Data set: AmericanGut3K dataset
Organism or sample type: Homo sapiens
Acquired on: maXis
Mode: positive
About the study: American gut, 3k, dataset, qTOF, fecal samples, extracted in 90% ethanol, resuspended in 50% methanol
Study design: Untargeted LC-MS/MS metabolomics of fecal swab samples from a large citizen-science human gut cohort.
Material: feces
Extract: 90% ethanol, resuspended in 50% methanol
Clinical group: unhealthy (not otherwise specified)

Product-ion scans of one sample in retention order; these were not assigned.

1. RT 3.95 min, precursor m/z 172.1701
172.171 | 999 / 149.941 | 111 / 114.090 | 105 / 130.122 | 72 / 150.012 | 72 / 131.929 | 41

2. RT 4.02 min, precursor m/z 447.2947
428.314 | 999 / 447.291 | 868 / 429.314 | 270 / 430.336 | 108 / 128.068 | 87 / 271.209 | 71 / 177.133 | 61 / 313.030 | 57 / 445.234 | 50 / 198.134 | 48 / 285.098 | 48 / 311.143 | 48 / 140.108 | 47 / 287.159 | 47

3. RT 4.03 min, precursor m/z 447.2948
447.294 | 999 / 428.316 | 478 / 429.319 | 187 / 430.329 | 85 / 128.075 | 72 / 271.205 | 53 / 426.309 | 35 / 161.134 | 33 / 89.062 | 32 / 159.121 | 31 / 343.976 | 29 / 183.018 | 26 / 286.089 | 26 / 175.077 | 25

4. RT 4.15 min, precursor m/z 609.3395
253.141 | 999 / 254.145 | 141 / 89.059 | 138 / 180.101 | 95 / 589.295 | 83 / 87.043 | 68 / 177.106 | 68 / 609.340 | 64 / 606.330 | 63 / 133.086 | 57 / 117.090 | 56 / 591.324 | 48 / 359.213 | 44 / 146.091 | 40

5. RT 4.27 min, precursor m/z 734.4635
359.222 | 999 / 381.204 | 832 / 341.215 | 328 / 360.223 | 285 / 313.219 | 274 / 342.220 | 172 / 433.186 | 83 / 717.444 | 71 / 199.124 | 60 / 285.843 | 45 / 267.174 | 43 / 323.197 | 43 / 381.164 | 43 / 568.299 | 40

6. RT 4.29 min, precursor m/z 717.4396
359.224 | 999 / 313.222 | 247 / 360.223 | 193 / 341.212 | 146 / 295.208 | 118 / 359.131 | 114 / 149.072 | 76 / 342.224 | 68 / 187.155 | 61 / 243.241 | 61 / 272.208 | 58 / 109.104 | 55 / 361.230 | 52 / 475.709 | 52

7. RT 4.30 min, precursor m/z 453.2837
453.283 | 999 / 394.272 | 136 / 433.199 | 132 / 434.255 | 116 / 350.143 | 90 / 253.030 | 80 / 286.174 | 80 / 349.239 | 72 / 133.106 | 66 / 184.120 | 66 / 221.117 | 66 / 361.227 | 66 / 367.996 | 66 / 254.144 | 62

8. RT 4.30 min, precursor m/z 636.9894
89.060 | 999 / 133.086 | 967 / 177.111 | 464 / 146.094 | 365 / 221.142 | 283 / 155.103 | 278 / 80.054 | 275 / 199.130 | 266 / 210.114 | 248 / 124.083 | 242 / 102.070 | 234 / 232.130 | 219 / 164.107 | 196 / 190.123 | 193

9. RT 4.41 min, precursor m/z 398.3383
398.341 | 999 / 396.323 | 27 / 382.309 | 14 / 383.308 | 11 / 296.129 | 10 / 123.087 | 9 / 359.243 | 9 / 378.180 | 9 / 193.922 | 8 / 326.355 | 8 / 267.761 | 8 / 305.128 | 8 / 367.009 | 8 / 195.899 | 7

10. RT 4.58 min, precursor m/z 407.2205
407.222 | 999 / 239.200 | 76 / 177.119 | 71 / 151.041 | 67 / 400.241 | 67 / 403.151 | 65 / 183.121 | 63 / 240.744 | 63 / 353.099 | 61 / 388.247 | 59 / 248.084 | 56 / 405.203 | 56 / 221.158 | 54 / 99.044 | 52

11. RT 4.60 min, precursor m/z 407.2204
407.222 | 999 / 405.262 | 137 / 337.063 | 91 / 85.029 | 73 / 201.074 | 71 / 315.226 | 69 / 355.213 | 66 / 369.232 | 62 / 391.249 | 62 / 161.096 | 60 / 171.114 | 60 / 207.049 | 58 / 363.068 | 58 / 131.084 | 55

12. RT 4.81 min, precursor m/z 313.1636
125.094 | 999 / 289.923 | 908 / 283.154 | 772 / 123.074 | 749 / 287.201 | 704 / 195.035 | 636 / 198.122 | 613 / 84.956 | 590 / 279.223 | 590 / 125.077 | 545 / 183.135 | 545 / 116.070 | 500 / 207.122 | 500 / 277.153 | 500
